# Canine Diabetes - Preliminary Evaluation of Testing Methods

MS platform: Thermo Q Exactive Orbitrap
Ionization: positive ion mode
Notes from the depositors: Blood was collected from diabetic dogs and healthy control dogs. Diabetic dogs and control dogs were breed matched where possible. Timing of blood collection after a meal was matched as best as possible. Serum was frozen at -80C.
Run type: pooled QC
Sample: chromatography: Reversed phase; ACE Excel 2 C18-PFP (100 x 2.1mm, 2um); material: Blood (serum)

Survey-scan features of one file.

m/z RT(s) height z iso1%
353.988 413 1.2e5 - -
115.511 413 5.5e5 - -
136.526 413 3.4e5 - -
100.029 413 2.9e5 - -
221.964 413 1.8e5 - -
137.022 413 1.5e5 - -
170.015 413 1.3e5 2 16
189.019 413 1.3e5 - -
156.538 413 1.1e5 - -
226.001 413 1.7e5 - -
102.062 414 1.2e5 - -
77.999 414 1.6e5 - -
129.052 415 1.5e5 - -
90.507 416 1.2e5 - -
183.099 417 1.4e5 - -
186.956 417 2.8e5 - -
130.065 417 1.3e5 - -
148.977 417 1.6e5 - -
162.998 417 5.5e5 - -
178.122 419 4.7e5 - -
134.044 421 4.5e5 - -
82.022 421 3.2e5 - -
99.014 421 2.6e5 - -
90.507 422 1.1e5 - -
82.022 423 3.5e5 - -
90.507 423 1.3e5 - -
261.130 424 4.2e5 1 12
239.148 424 3.9e5 1 14
256.175 424 3.0e5 1 13
130.966 424 2.1e5 - -
208.133 424 1.7e5 1 15
284.206 424 1.3e5 - -
83.517 426 1.4e5 - -
176.972 428 1.9e5 - -
190.993 429 1.6e5 - -
111.043 430 1.1e5 - -
82.022 430 3.8e5 - -
102.006 433 1.5e5 - -
77.999 433 1.5e5 - -
90.507 433 1.3e5 - -
181.083 434 1.2e5 - -
82.022 435 3.7e5 - -
196.600 435 1.8e5 2 21
83.517 435 1.4e5 - -
209.035 437 2.3e5 2 21
177.014 437 2.2e5 2 14
272.007 437 1.9e5 - -
279.053 437 1.8e5 - -
381.015 437 1.5e5 - -
87.026 437 1.1e5 - -
82.022 437 3.8e5 - -
168.009 437 1.2e5 - -
196.600 438 1.3e5 2 28
90.507 439 1.4e5 - -
83.517 439 1.4e5 - -
89.507 439 8.9e5 - -
82.022 439 3.8e5 - -
102.007 439 1.7e5 - -
300.201 440 4.9e5 1 13
305.156 440 2.8e5 1 14
283.175 440 2.2e5 - -
88.023 440 2.0e5 - -
90.507 440 1.4e5 - -
192.138 441 5.9e5 1 15
180.533 441 1.1e5 - -
177.014 441 5.5e5 2 11
279.053 441 3.3e5 1 13
209.035 441 2.7e5 2 23
168.009 441 2.3e5 - -
335.009 441 2.1e5 - -
189.519 441 1.9e5 2 16
376.036 441 1.1e5 - -
316.036 441 1.1e5 - -
196.508 441 1.9e5 2 21
102.008 441 1.4e5 - -
87.026 441 1.2e5 - -
225.109 443 1.9e5 1 13
131.516 443 2.7e5 - -
137.009 443 1.7e5 - -
246.970 443 1.6e5 - -
140.521 443 1.4e5 - -
244.972 444 3.6e5 - -
152.029 444 1.9e5 - -
97.514 445 3.1e5 - -
88.076 445 2.9e5 - -
90.507 445 1.5e5 - -
130.509 445 1.7e5 - -
83.517 445 1.6e5 - -
193.973 445 1.2e5 - -
82.022 445 4.3e5 - -
102.061 446 1.8e5 - -
89.507 446 9.0e5 - -
82.022 446 4.1e5 - -
218.984 446 1.2e5 - -
94.546 446 1.5e5 - -
90.507 446 1.6e5 - -
254.087 446 1.5e5 - -
276.069 447 1.2e5 - -
113.096 447 1.8e5 - -
91.024 448 2.6e5 - -
136.112 448 2.3e5 1 12
83.517 448 1.6e5 - -
79.018 449 4.9e5 - -
88.076 449 2.8e5 - -
90.507 450 1.7e5 - -
102.006 450 1.8e5 - -
95.044 450 1.7e5 - -
129.052 450 1.1e5 - -
83.517 451 1.7e5 - -
77.999 451 1.4e5 - -
349.182 452 1.8e5 - -
344.227 452 5.4e5 1 17
79.018 452 4.5e5 - -
131.106 452 2.4e5 - -
113.017 452 1.2e5 - -
327.200 452 1.1e5 - -
186.018 452 1.6e5 - -
83.517 452 1.5e5 - -
99.014 453 2.8e5 - -
172.102 453 2.2e5 - -
171.993 453 7.2e5 - -
166.143 453 2.1e5 - -
77.998 453 1.5e5 - -
88.076 454 2.7e5 - -
83.517 454 1.7e5 - -
90.507 454 1.4e5 - -
92.522 454 5.1e5 - -
82.022 454 4.4e5 - -
194.175 454 2.5e5 1 10
117.091 454 2.1e5 - -
90.507 455 1.3e5 - -
73.065 456 2.2e5 - -
135.062 456 1.8e5 - -
102.062 456 1.7e5 - -
82.022 456 4.5e5 - -
83.517 456 1.7e5 - -
106.029 456 1.3e5 - -
109.042 456 1.5e5 - -
77.999 456 1.4e5 - -
156.042 457 1.6e5 - -
123.040 457 1.0e5 - -
90.507 457 1.7e5 - -
141.071 457 1.1e5 - -
227.982 457 1.1e5 - -
264.141 457 1.7e5 - -
91.524 457 1.6e5 - -
133.084 457 1.3e5 - -
113.035 458 3.0e5 - -
129.979 458 1.1e5 - -
208.428 458 2.4e5 - -
227.089 458 1.8e5 - -
108.536 458 1.5e5 - -
111.541 458 8.7e5 - -
134.093 458 7.0e5 1 6
246.072 458 4.8e5 - -
147.099 458 4.4e5 - -
146.060 458 2.1e5 - -
453.170 458 1.7e5 - -
229.092 458 1.7e5 - -
120.044 458 1.5e5 - -
163.052 458 1.3e5 - -
126.989 458 1.2e5 - -
240.105 458 1.1e5 - -
163.094 458 7.3e5 1 6
292.067 458 6.2e5 1 20
117.056 458 4.5e5 - -
412.204 458 4.4e5 1 29
75.030 458 3.8e5 - -
119.071 458 3.6e5 - -
146.091 458 3.1e5 - -
130.065 458 2.6e5 - -
74.096 458 2.0e5 - -
84.057 458 1.1e5 - -
227.079 458 7.7e5 1 17
164.561 458 7.3e5 2 26
79.018 458 6.6e5 - -
153.053 458 3.3e5 - -
224.110 458 2.8e5 - -
159.092 458 2.4e5 1 20
209.040 458 2.0e5 - -
88.023 458 1.9e5 - -
144.048 458 1.8e5 - -
252.079 458 1.6e5 - -
207.797 458 1.6e5 - -
289.049 458 1.4e5 - -
173.078 458 1.3e5 - -
177.058 458 1.2e5 - -
217.050 459 2.2e5 - -
160.075 459 1.2e5 - -
286.109 459 2.0e5 - -
173.030 459 5.8e5 - -
308.092 459 2.2e5 - -
193.143 459 1.4e5 - -
215.125 460 3.8e5 - -
156.042 460 1.4e5 - -
88.076 460 2.8e5 - -
83.517 460 1.4e5 - -
147.031 461 1.9e5 - -
83.517 461 1.7e5 - -
90.507 461 1.4e5 - -
